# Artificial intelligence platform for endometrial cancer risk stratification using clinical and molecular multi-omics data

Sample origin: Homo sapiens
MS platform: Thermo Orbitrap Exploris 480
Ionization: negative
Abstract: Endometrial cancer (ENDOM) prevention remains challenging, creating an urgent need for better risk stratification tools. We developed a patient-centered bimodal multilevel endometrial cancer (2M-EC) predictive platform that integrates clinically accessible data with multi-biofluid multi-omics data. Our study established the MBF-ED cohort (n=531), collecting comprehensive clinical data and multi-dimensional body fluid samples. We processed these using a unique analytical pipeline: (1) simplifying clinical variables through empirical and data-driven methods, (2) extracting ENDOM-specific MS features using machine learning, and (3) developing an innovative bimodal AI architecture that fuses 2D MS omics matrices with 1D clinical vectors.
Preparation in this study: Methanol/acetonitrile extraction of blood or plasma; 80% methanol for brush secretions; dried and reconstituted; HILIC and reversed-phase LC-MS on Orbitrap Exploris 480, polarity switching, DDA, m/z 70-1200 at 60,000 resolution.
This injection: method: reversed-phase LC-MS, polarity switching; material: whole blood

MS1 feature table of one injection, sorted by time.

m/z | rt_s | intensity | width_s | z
493.299 | 529 | 2.6e6 | 3 | -
569.273 | 529 | 2.4e6 | 5 | 1
508.371 | 529 | 2.0e6 | 22 | -
594.377 | 529 | 1.5e6 | 3 | -
802.559 | 529 | 1.4e6 | 4 | 1
542.338 | 529 | 1.2e6 | 3 | -
529.354 | 529 | 1.1e6 | 9 | -
513.358 | 529 | 9.3e5 | 12 | 1
367.195 | 529 | 7.9e5 | 3 | -
555.426 | 529 | 7.0e5 | 3 | -
742.538 | 530 | 5.7e6 | 16 | 1
425.327 | 530 | 4.3e6 | 6 | 1
215.165 | 530 | 2.3e6 | 4 | -
336.254 | 530 | 1.4e6 | 3 | -
242.176 | 530 | 1.2e6 | 3 | -
391.320 | 530 | 9.2e5 | 3 | -
506.356 | 530 | 7.2e5 | 6 | -
403.264 | 530 | 6.7e5 | 3 | -
606.445 | 530 | 6.3e5 | 9 | -
438.299 | 531 | 6.1e6 | 3 | 1
466.293 | 531 | 3.2e6 | 3 | -
441.301 | 531 | 1.8e6 | 11 | -
455.337 | 531 | 5.8e6 | 4 | 1
748.528 | 531 | 3.7e6 | 22 | -
819.549 | 531 | 3.5e6 | 7 | 1
534.388 | 531 | 2.1e6 | 19 | -
413.267 | 531 | 1.7e6 | 9 | -
183.012 | 531 | 1.3e6 | 8 | -
845.563 | 531 | 1.1e6 | 12 | -
431.220 | 531 | 9.6e5 | 9 | -
178.859 | 531 | 6.9e5 | 15 | -
772.549 | 532 | 5.8e6 | 3 | 1
1034.779 | 532 | 5.8e6 | 3 | 1
359.220 | 532 | 5.5e6 | 5 | 1
784.585 | 532 | 4.1e6 | 3 | 1
362.195 | 532 | 3.1e6 | 4 | -
459.311 | 532 | 2.5e6 | 5 | -
413.327 | 532 | 2.4e6 | 7 | -
1060.792 | 532 | 2.4e6 | 4 | 1
798.564 | 532 | 1.5e6 | 3 | -
